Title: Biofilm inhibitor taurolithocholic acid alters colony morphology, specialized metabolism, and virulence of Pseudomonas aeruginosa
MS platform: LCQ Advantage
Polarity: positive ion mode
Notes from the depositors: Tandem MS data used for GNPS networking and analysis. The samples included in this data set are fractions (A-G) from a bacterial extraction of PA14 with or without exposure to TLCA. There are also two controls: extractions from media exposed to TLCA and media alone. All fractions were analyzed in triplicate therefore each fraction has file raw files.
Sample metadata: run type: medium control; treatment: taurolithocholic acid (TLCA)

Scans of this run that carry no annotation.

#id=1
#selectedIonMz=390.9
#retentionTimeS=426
	(112.2 37)
	(148.9 999)
	(166.6 525)
	(260.4 243)
	(278.6 837)

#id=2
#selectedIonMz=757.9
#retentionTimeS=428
	(238.5 32)
	(266.8 73)
	(280.9 57)
	(282.5 98)
	(297.6 87)
	(298.4 999)
	(354.8 57)
	(356.5 33)
	(358.4 238)
	(414.8 83)
	(428.8 367)
	(501.7 40)
	(502.7 579)

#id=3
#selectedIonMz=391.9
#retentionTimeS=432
	(112.6 47)
	(148.8 619)
	(149.6 44)
	(166.6 244)
	(258.7 48)
	(259.5 47)
	(260.4 468)
	(278.6 999)

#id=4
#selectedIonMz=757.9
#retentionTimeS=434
	(238.4 36)
	(266.8 94)
	(280.5 49)
	(282.5 60)
	(297.9 81)
	(298.5 999)
	(354.7 53)
	(358.4 282)
	(414.9 69)
	(428.7 370)
	(502.7 744)

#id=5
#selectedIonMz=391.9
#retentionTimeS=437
	(112.5 54)
	(148.9 722)
	(166.7 272)
	(258.7 32)
	(259.6 68)
	(260.4 496)
	(278.6 999)

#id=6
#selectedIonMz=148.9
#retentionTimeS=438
	(72.7 22)
	(100.6 51)
	(103.9 21)
	(104.8 14)
	(116.4 10)
	(120.9 56)
	(122.0 26)
	(129.8 17)
	(130.8 27)
	(131.5 15)
	(132.9 26)
	(138.2 12)
	(147.2 12)
	(148.8 999)

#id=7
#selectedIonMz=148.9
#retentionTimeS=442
	(72.8 42)
	(85.6 55)
	(100.7 21)
	(102.8 17)
	(105.0 19)
	(115.1 5)
	(116.7 29)
	(120.8 34)
	(127.0 9)
	(130.6 132)
	(138.6 11)
	(148.8 999)

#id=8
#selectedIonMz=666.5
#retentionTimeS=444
	(266.8 229)
	(488.2 414)
	(491.0 129)
	(509.8 329)
	(609.1 68)
	(636.0 117)
	(666.7 999)

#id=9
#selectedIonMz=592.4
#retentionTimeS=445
	(369.1 257)
	(402.8 428)
	(420.7 155)
	(447.6 74)
	(465.4 946)
	(479.7 911)
	(504.8 215)
	(507.9 538)
	(536.5 999)
	(548.1 335)
	(560.4 164)
	(575.7 387)
	(578.4 693)

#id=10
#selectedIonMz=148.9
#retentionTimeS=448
	(85.8 48)
	(92.7 20)
	(102.6 15)
	(106.6 20)
	(116.6 15)
	(130.7 35)
	(132.7 42)
	(134.5 16)
	(148.8 999)

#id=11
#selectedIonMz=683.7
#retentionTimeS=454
	(284.5 39)
	(354.8 107)
	(358.4 425)
	(428.7 999)
	(444.7 41)
	(683.9 31)

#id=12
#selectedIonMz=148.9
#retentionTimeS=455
	(85.5 36)
	(104.9 25)
	(116.1 44)
	(116.8 19)
	(119.5 13)
	(120.5 17)
	(121.7 14)
	(123.6 14)
	(130.0 18)
	(130.7 15)
	(131.8 19)
	(132.7 31)
	(134.4 20)
	(148.8 999)

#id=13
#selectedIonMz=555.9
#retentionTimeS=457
	(205.8 330)
	(264.7 213)
	(370.9 246)
	(371.6 214)
	(390.8 865)
	(426.4 252)
	(427.6 376)
	(447.6 255)
	(510.2 239)
	(523.4 296)
	(537.3 332)
	(538.7 622)
	(545.9 315)
	(555.9 999)

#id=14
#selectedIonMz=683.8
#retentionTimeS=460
	(284.7 41)
	(354.8 141)
	(358.4 433)
	(428.7 999)
	(460.4 43)
	(684.1 63)

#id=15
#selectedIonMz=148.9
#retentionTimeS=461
	(72.3 27)
	(91.1 22)
	(103.5 32)
	(104.7 24)
	(107.1 14)
	(116.8 27)
	(119.1 9)
	(124.0 6)
	(130.5 11)
	(131.6 38)
	(132.9 31)
	(134.4 20)
	(135.0 11)
	(148.9 999)

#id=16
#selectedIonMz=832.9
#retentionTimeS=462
	(284.5 163)
	(298.4 407)
	(299.6 103)
	(354.8 999)
	(355.7 384)
	(358.3 90)
	(372.6 50)
	(428.6 66)
	(441.2 135)
	(502.6 298)
	(571.5 55)
	(592.4 64)
	(706.2 44)
	(748.9 44)

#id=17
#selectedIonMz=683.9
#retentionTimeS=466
	(284.6 35)
	(354.8 118)
	(358.4 302)
	(428.7 999)
	(683.7 48)

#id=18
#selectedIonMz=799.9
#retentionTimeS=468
	(258.6 675)
	(458.7 392)
	(479.2 602)
	(517.4 473)
	(590.0 999)
	(590.9 332)
	(663.6 439)
	(682.0 620)
	(698.8 770)
	(723.9 638)
	(739.7 687)
	(754.7 438)
	(764.9 430)
	(766.8 620)

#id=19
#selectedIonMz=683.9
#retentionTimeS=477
	(284.5 31)
	(354.8 105)
	(358.4 389)
	(428.7 999)
	(683.7 93)

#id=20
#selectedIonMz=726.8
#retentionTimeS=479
	(428.7 296)
	(514.8 290)
	(516.8 420)
	(565.0 965)
	(594.8 786)
	(608.1 127)
	(610.3 612)
	(636.9 999)
	(640.3 624)
	(662.8 432)
	(681.7 341)
	(690.8 589)
	(710.0 400)
	(727.1 654)

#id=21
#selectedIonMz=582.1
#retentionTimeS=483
	(223.7 189)
	(236.6 160)
	(242.5 217)
	(270.7 175)
	(330.0 121)
	(386.5 318)
	(423.1 152)
	(480.5 143)
	(509.8 132)
	(525.5 248)
	(551.9 228)
	(562.8 207)
	(563.9 334)
	(582.0 999)

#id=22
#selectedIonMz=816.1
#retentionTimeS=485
	(479.4 264)
	(516.7 206)
	(561.9 363)
	(639.6 386)
	(673.7 280)
	(715.2 646)
	(716.7 999)
	(757.8 928)
	(768.8 224)
	(783.1 333)
	(797.8 468)
	(801.1 373)
	(814.5 548)
	(815.9 310)

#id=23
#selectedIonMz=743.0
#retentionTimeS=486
	(430.0 593)
	(446.1 405)
	(463.0 259)
	(530.0 198)
	(575.9 241)
	(587.2 999)
	(640.0 98)
	(699.2 267)
	(710.1 403)
	(726.0 646)

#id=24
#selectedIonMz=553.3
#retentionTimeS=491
	(210.7 27)
	(310.1 31)
	(324.8 30)
	(325.9 415)
	(342.9 52)
	(343.8 39)
	(370.8 32)
	(439.9 73)
	(486.3 37)
	(492.8 31)
	(523.0 44)
	(534.7 29)
	(535.6 30)
	(553.1 999)

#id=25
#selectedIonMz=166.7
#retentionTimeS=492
	(98.0 46)
	(104.8 113)
	(119.8 951)
	(120.9 479)
	(138.8 107)
	(148.7 652)
	(149.8 52)
	(166.8 999)

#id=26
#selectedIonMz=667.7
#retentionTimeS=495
	(328.8 173)
	(395.6 391)
	(503.9 908)
	(556.6 605)
	(573.1 999)

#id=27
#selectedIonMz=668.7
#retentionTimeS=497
	(326.7 289)
	(380.6 154)
	(382.3 205)
	(440.1 296)
	(456.2 289)
	(463.2 322)
	(551.7 168)
	(553.1 65)
	(603.9 711)
	(650.2 999)
	(651.2 150)
	(655.3 132)
	(669.1 649)

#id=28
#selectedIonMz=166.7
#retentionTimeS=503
	(119.9 778)
	(120.8 296)
	(138.9 52)
	(148.7 315)
	(166.8 999)

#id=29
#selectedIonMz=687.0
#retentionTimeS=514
	(355.7 64)
	(356.9 82)
	(358.3 139)
	(359.6 126)
	(360.5 138)
	(361.5 66)
	(428.8 311)
	(429.8 504)
	(430.8 999)
	(431.8 504)
	(446.0 64)
	(652.4 58)
	(668.6 75)
	(686.8 184)

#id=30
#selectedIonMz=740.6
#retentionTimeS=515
	(484.0 323)
	(512.0 793)
	(534.0 132)
	(613.0 341)
	(639.6 123)
	(683.2 999)
	(704.9 756)
	(723.0 143)

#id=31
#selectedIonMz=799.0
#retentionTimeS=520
	(490.6 172)
	(590.3 999)
	(591.1 91)
	(596.9 59)
	(646.0 194)
	(653.9 146)
	(723.6 271)
	(769.0 149)
	(773.9 256)
	(780.2 192)
	(783.7 89)
	(799.4 520)

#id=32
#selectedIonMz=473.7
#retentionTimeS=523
	(251.3 363)
	(303.5 241)
	(340.0 257)
	(341.8 211)
	(374.9 223)
	(382.9 412)
	(399.1 194)
	(409.4 738)
	(417.0 301)
	(428.0 999)
	(429.1 404)
	(443.6 740)
	(445.8 630)
	(455.8 262)

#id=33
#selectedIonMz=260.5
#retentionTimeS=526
	(154.6 53)
	(180.8 45)
	(182.7 53)
	(184.6 118)
	(196.7 73)
	(223.7 53)
	(224.8 105)
	(227.5 83)
	(232.6 128)
	(241.6 43)
	(242.6 970)
	(245.3 89)
	(246.7 46)
	(260.9 999)

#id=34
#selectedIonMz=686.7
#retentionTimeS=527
	(354.8 39)
	(355.8 37)
	(356.8 78)
	(358.0 52)
	(358.6 101)
	(359.6 44)
	(360.4 125)
	(428.7 466)
	(429.8 464)
	(430.8 999)
	(431.9 77)
	(446.7 50)
	(668.7 61)
	(685.2 103)

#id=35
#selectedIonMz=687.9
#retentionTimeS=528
	(354.8 81)
	(356.8 78)
	(358.9 107)
	(359.8 128)
	(360.7 319)
	(361.5 98)
	(428.6 122)
	(429.8 496)
	(430.8 999)
	(431.8 781)
	(432.8 322)
	(446.7 118)
	(447.7 102)
	(687.9 188)

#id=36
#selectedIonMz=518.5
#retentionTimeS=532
	(238.6 466)
	(298.0 741)
	(298.6 855)
	(361.6 365)
	(380.0 364)
	(386.6 648)
	(390.7 634)
	(391.3 441)
	(436.4 995)
	(442.6 918)
	(472.7 682)
	(486.5 786)
	(502.6 999)
	(518.5 974)

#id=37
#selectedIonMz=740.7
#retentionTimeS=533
	(408.4 90)
	(439.4 119)
	(440.1 263)
	(494.6 126)
	(511.6 84)
	(529.0 556)
	(575.7 163)
	(578.0 144)
	(611.8 539)
	(687.1 999)
	(712.6 94)
	(724.4 211)
	(725.7 253)
	(740.5 657)

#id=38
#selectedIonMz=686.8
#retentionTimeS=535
	(354.9 55)
	(356.6 86)
	(357.5 33)
	(358.4 114)
	(359.5 93)
	(360.6 139)
	(361.4 58)
	(428.7 472)
	(429.8 419)
	(430.8 999)
	(431.8 101)
	(652.4 34)
	(668.6 46)
	(687.0 34)

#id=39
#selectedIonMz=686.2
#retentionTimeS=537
	(354.8 66)
	(355.8 64)
	(356.8 94)
	(358.4 259)
	(359.6 137)
	(360.5 169)
	(372.8 39)
	(428.8 664)
	(429.8 652)
	(430.8 999)
	(446.6 33)
	(462.0 31)
	(668.5 30)
	(685.9 411)

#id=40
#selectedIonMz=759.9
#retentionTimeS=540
	(281.0 81)
	(297.9 84)
	(298.5 999)
	(299.6 456)
	(300.5 203)
	(358.5 200)
	(359.4 89)
	(428.7 306)
	(429.7 399)
	(430.7 169)
	(502.8 571)
	(503.7 676)
	(504.7 336)
	(741.5 80)

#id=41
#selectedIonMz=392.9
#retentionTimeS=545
	(112.7 94)
	(148.8 845)
	(149.8 383)
	(150.8 69)
	(166.7 214)
	(167.6 135)
	(168.6 63)
	(259.8 182)
	(260.5 120)
	(261.3 613)
	(278.1 107)
	(278.7 574)
	(279.7 999)
	(280.7 97)

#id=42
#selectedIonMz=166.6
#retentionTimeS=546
	(88.9 28)
	(104.7 64)
	(119.8 508)
	(120.7 356)
	(138.6 196)
	(148.7 459)
	(166.8 999)

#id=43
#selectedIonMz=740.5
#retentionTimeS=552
	(497.0 255)
	(517.2 227)
	(527.6 198)
	(559.9 543)
	(620.7 260)
	(640.5 816)
	(660.3 999)
	(697.0 287)
	(709.0 712)
	(711.4 661)
	(722.3 184)
	(723.0 190)
	(724.5 731)
	(726.0 197)

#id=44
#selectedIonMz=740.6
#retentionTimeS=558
	(418.8 402)
	(505.6 359)
	(516.7 432)
	(537.6 242)
	(606.4 488)
	(675.3 999)
	(693.6 614)
	(704.7 425)
	(721.3 575)
	(725.7 467)
	(740.9 689)

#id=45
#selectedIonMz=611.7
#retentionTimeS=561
	(285.7 112)
	(298.4 172)
	(300.7 106)
	(354.8 999)
	(355.8 941)
	(356.7 660)
	(371.7 177)
	(372.6 115)
	(388.6 91)
	(409.9 149)
	(525.7 120)
	(587.3 80)
	(593.5 156)
	(612.0 185)

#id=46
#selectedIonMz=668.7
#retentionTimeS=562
	(390.6 372)
	(405.6 173)
	(408.9 130)
	(425.0 357)
	(523.6 999)
	(609.1 111)
	(624.1 500)
	(638.8 824)
	(642.4 693)
	(668.9 51)

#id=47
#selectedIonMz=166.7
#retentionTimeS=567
	(106.9 19)
	(110.9 30)
	(119.9 369)
	(120.9 196)
	(138.0 59)
	(148.7 611)
	(149.5 119)
	(164.8 51)
	(166.8 999)

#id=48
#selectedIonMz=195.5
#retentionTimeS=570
	(88.5 64)
	(132.6 144)
	(134.8 188)
	(155.4 78)
	(159.0 81)
	(162.6 263)
	(163.8 304)
	(175.5 76)
	(176.1 79)
	(176.9 999)
	(177.8 229)
	(179.1 211)
	(180.9 240)
	(195.8 796)

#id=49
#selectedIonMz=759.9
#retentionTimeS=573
	(280.9 73)
	(282.5 99)
	(298.5 999)
	(299.5 466)
	(300.6 151)
	(358.6 111)
	(359.6 125)
	(428.7 328)
	(429.8 306)
	(430.8 112)
	(502.7 528)
	(503.7 613)
	(504.7 156)
	(741.6 97)

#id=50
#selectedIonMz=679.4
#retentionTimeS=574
	(254.5 795)
	(360.7 401)
	(370.9 565)
	(394.1 104)
	(431.9 116)
	(505.4 226)
	(562.0 431)
	(584.5 154)
	(602.6 234)
	(618.7 999)
	(660.8 454)
	(665.0 542)
	(670.4 668)

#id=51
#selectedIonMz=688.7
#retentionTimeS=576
	(356.8 232)
	(358.0 171)
	(360.4 297)
	(374.5 222)
	(428.7 139)
	(429.8 302)
	(430.7 923)
	(431.8 488)
	(432.7 999)
	(447.0 157)
	(450.4 201)
	(670.5 155)
	(687.2 291)
	(689.1 248)

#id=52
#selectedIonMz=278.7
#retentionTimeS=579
	(148.8 653)
	(166.6 907)
	(192.5 166)
	(197.6 148)
	(202.4 171)
	(204.5 999)
	(231.7 174)
	(253.6 156)
	(258.9 149)
	(260.6 555)
	(261.5 175)
	(263.3 322)
	(264.5 187)
	(278.8 851)

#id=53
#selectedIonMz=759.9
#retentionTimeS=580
	(283.0 116)
	(297.7 91)
	(298.5 999)
	(299.6 270)
	(300.5 280)
	(358.5 155)
	(359.4 110)
	(428.8 314)
	(429.9 363)
	(430.7 116)
	(502.7 356)
	(503.7 677)
	(504.7 243)
	(741.6 114)

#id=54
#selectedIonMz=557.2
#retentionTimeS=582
	(268.9 653)
	(312.1 290)
	(325.7 222)
	(372.0 234)
	(391.9 508)
	(443.3 353)
	(446.4 259)
	(486.6 292)
	(511.7 299)
	(512.9 426)
	(513.8 329)
	(527.9 429)
	(539.4 805)
	(557.0 999)

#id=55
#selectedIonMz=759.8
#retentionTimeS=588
	(280.9 130)
	(282.1 96)
	(298.4 999)
	(299.5 388)
	(300.4 90)
	(358.3 116)
	(359.4 80)
	(428.8 259)
	(429.8 431)
	(430.7 109)
	(502.7 345)
	(503.7 816)
	(504.7 161)
	(741.4 56)

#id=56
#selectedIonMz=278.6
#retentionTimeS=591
	(148.8 126)
	(149.7 95)
	(166.6 958)
	(190.3 225)
	(204.4 999)
	(209.8 187)
	(215.3 86)
	(246.8 124)
	(249.3 151)
	(259.6 157)
	(260.6 545)
	(262.3 138)
	(263.4 198)
	(278.8 734)

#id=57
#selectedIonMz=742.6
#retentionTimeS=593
	(356.9 489)
	(444.0 375)
	(451.9 140)
	(500.8 267)
	(510.8 691)
	(543.9 517)
	(556.2 485)
	(587.2 215)
	(615.9 377)
	(679.9 723)
	(714.9 228)
	(724.8 797)
	(726.1 999)

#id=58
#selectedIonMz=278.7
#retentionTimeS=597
	(148.8 321)
	(160.8 61)
	(166.6 514)
	(193.7 66)
	(203.6 117)
	(204.4 999)
	(233.0 65)
	(235.4 92)
	(243.0 114)
	(260.6 502)
	(262.0 218)
	(263.3 160)
	(264.1 120)
	(278.9 455)

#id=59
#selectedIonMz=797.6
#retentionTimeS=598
	(324.5 74)
	(494.4 406)
	(515.4 838)
	(556.6 669)
	(571.9 31)
	(590.2 52)
	(650.4 141)
	(675.6 122)
	(720.9 999)
	(736.5 194)
	(781.0 99)
	(782.0 63)

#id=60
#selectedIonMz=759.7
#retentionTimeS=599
	(280.8 112)
	(297.4 112)
	(298.5 999)
	(299.5 431)
	(300.6 75)
	(358.5 214)
	(359.5 106)
	(428.8 367)
	(429.8 384)
	(430.7 77)
	(502.7 388)
	(503.7 893)
	(504.7 169)
	(741.5 70)

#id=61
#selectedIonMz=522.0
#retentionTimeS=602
	(221.7 43)
	(297.5 50)
	(333.7 45)
	(351.1 75)
	(395.5 425)
	(408.5 37)
	(409.6 999)
	(521.8 198)

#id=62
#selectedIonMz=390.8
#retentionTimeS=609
	(112.5 50)
	(148.9 999)
	(166.1 34)
	(166.7 480)
	(260.3 266)
	(278.6 922)

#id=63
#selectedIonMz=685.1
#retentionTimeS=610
	(238.7 30)
	(284.6 45)
	(298.9 32)
	(354.7 110)
	(355.8 40)
	(358.4 250)
	(359.5 176)
	(428.8 999)
	(429.7 783)
	(666.4 33)
	(684.8 176)

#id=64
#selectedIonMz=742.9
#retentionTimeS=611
	(368.9 283)
	(473.2 453)
	(529.2 62)
	(643.1 181)
	(680.7 507)
	(706.2 232)
	(709.3 113)
	(711.9 586)
	(743.3 999)

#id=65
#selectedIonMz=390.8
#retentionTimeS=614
	(112.6 33)
	(148.8 999)
	(166.6 583)
	(260.4 200)
	(278.0 78)
	(278.7 856)

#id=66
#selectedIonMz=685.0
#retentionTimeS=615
	(354.8 126)
	(355.8 55)
	(358.5 224)
	(359.6 174)
	(428.8 999)
	(429.7 722)
	(444.5 49)
	(445.8 48)
	(447.2 33)
	(683.2 57)
	(684.8 59)

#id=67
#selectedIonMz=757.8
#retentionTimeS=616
	(266.8 95)
	(280.9 74)
	(282.4 80)
	(284.5 46)
	(296.6 31)
	(298.4 999)
	(342.3 44)
	(354.8 64)
	(358.2 270)
	(414.7 84)
	(428.7 350)
	(502.7 547)

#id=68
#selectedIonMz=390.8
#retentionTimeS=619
	(112.6 61)
	(148.9 999)
	(166.6 428)
	(259.5 49)
	(260.4 187)
	(278.6 743)

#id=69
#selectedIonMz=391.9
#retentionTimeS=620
	(112.6 34)
	(148.9 608)
	(166.6 244)
	(260.3 463)
	(278.6 999)

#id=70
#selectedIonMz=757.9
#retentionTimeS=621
	(266.8 82)
	(280.8 88)
	(282.6 112)
	(298.4 999)
	(342.0 34)
	(344.4 34)
	(354.7 56)
	(358.4 347)
	(414.7 58)
	(428.7 335)
	(502.7 612)

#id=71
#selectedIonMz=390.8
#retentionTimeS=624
	(112.5 43)
	(148.9 999)
	(166.6 543)
	(260.2 242)
	(277.9 33)
	(278.6 789)

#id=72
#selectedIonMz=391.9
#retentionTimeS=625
	(112.4 48)
	(148.9 767)
	(166.7 271)
	(259.4 76)
	(260.4 531)
	(277.9 32)
	(278.6 999)

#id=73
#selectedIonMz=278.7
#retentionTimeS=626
	(148.8 357)
	(166.5 701)
	(204.5 619)
	(214.5 94)
	(220.9 211)
	(232.8 114)
	(242.5 575)
	(249.5 94)
	(250.8 123)
	(257.9 113)
	(259.9 538)
	(260.7 999)
	(263.4 202)
	(278.9 996)

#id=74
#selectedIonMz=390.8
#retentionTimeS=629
	(148.9 999)
	(166.7 466)
	(260.0 135)
	(260.6 151)
	(278.6 885)

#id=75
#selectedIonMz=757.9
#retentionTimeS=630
	(266.7 88)
	(280.8 64)
	(282.4 64)
	(297.2 60)
	(298.3 999)
	(325.1 49)
	(342.4 45)
	(344.4 42)
	(354.7 79)
	(358.4 285)
	(414.6 48)
	(428.7 370)
	(502.6 633)

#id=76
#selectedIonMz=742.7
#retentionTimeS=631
	(429.0 999)
	(455.8 315)
	(513.0 139)
	(529.4 267)
	(568.9 328)
	(602.7 974)
	(680.9 394)
	(699.9 213)
	(725.8 362)
	(727.7 211)

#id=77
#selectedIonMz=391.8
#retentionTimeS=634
	(112.5 73)
	(148.9 738)
	(166.6 351)
	(259.3 61)
	(260.4 573)
	(277.7 45)
	(278.7 999)

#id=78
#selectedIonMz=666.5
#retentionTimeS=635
	(452.5 413)
	(469.3 353)
	(509.7 331)
	(543.4 116)
	(560.0 320)
	(570.2 999)
	(610.3 534)
	(651.8 453)

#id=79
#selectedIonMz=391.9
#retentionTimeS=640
	(112.5 82)
	(148.8 791)
	(166.7 439)
	(257.9 44)
	(258.7 45)
	(259.7 80)
	(260.5 502)
	(277.9 80)
	(278.7 999)

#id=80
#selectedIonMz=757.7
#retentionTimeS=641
	(266.7 148)
	(280.8 58)
	(282.6 68)
	(297.2 63)
	(298.3 999)
	(344.6 55)
	(354.7 57)
	(357.4 40)
	(358.4 188)
	(414.7 76)
	(428.8 341)
	(502.6 423)
	(518.4 49)
	(681.1 43)

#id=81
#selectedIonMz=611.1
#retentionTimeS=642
	(238.4 43)
	(284.7 88)
	(285.6 134)
	(298.6 69)
	(299.6 87)
	(354.8 548)
	(355.7 999)
	(370.8 90)
	(371.8 91)
	(373.4 103)
	(387.3 58)
	(577.7 50)
	(593.5 114)
	(610.8 586)

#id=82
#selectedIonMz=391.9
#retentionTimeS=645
	(112.6 55)
	(148.9 705)
	(166.6 260)
	(259.3 60)
	(260.3 540)
	(278.6 999)

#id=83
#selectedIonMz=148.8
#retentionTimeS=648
	(58.5 15)
	(72.6 46)
	(102.6 19)
	(104.9 8)
	(116.6 83)
	(120.6 15)
	(130.5 75)
	(131.7 52)
	(133.3 21)
	(148.8 999)

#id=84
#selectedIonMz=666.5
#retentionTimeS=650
	(341.9 204)
	(346.4 92)
	(455.0 344)
	(585.5 999)
	(589.9 45)
	(619.8 42)
	(630.8 96)

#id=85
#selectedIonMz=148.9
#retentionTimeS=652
	(58.2 21)
	(72.7 32)
	(86.5 26)
	(104.7 13)
	(105.9 8)
	(106.6 14)
	(116.3 11)
	(119.5 15)
	(120.7 33)
	(130.6 69)
	(131.8 38)
	(133.8 9)
	(138.6 21)
	(148.8 999)

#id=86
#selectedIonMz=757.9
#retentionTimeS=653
	(266.7 59)
	(268.9 34)
	(280.8 80)
	(282.4 54)
	(296.6 52)
	(298.4 999)
	(312.5 35)
	(344.4 63)
	(354.7 70)
	(358.5 244)
	(414.9 56)
	(428.6 359)
	(502.7 725)
	(518.5 31)

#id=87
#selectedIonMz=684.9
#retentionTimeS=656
	(354.7 78)
	(355.9 34)
	(358.4 172)
	(359.5 134)
	(428.7 999)
	(429.8 387)
	(444.7 33)
	(666.7 46)
	(684.8 63)

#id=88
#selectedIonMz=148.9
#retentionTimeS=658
	(58.7 20)
	(89.0 24)
	(93.5 41)
	(102.7 29)
	(105.1 41)
	(106.6 25)
	(116.5 61)
	(120.8 23)
	(129.7 55)
	(130.6 64)
	(131.7 41)
	(148.8 999)

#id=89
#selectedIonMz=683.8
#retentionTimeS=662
	(354.8 149)
	(358.4 398)
	(428.7 999)
	(444.6 35)
	(683.8 32)

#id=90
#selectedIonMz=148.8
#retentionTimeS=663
	(72.5 11)
	(92.7 16)
	(100.6 11)
	(105.7 17)
	(121.8 22)
	(130.6 68)
	(131.6 55)
	(134.8 25)
	(148.8 999)

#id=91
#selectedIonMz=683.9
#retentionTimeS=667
	(284.6 32)
	(354.6 106)
	(358.4 374)
	(427.7 31)
	(428.7 999)
	(488.9 32)
	(683.9 104)
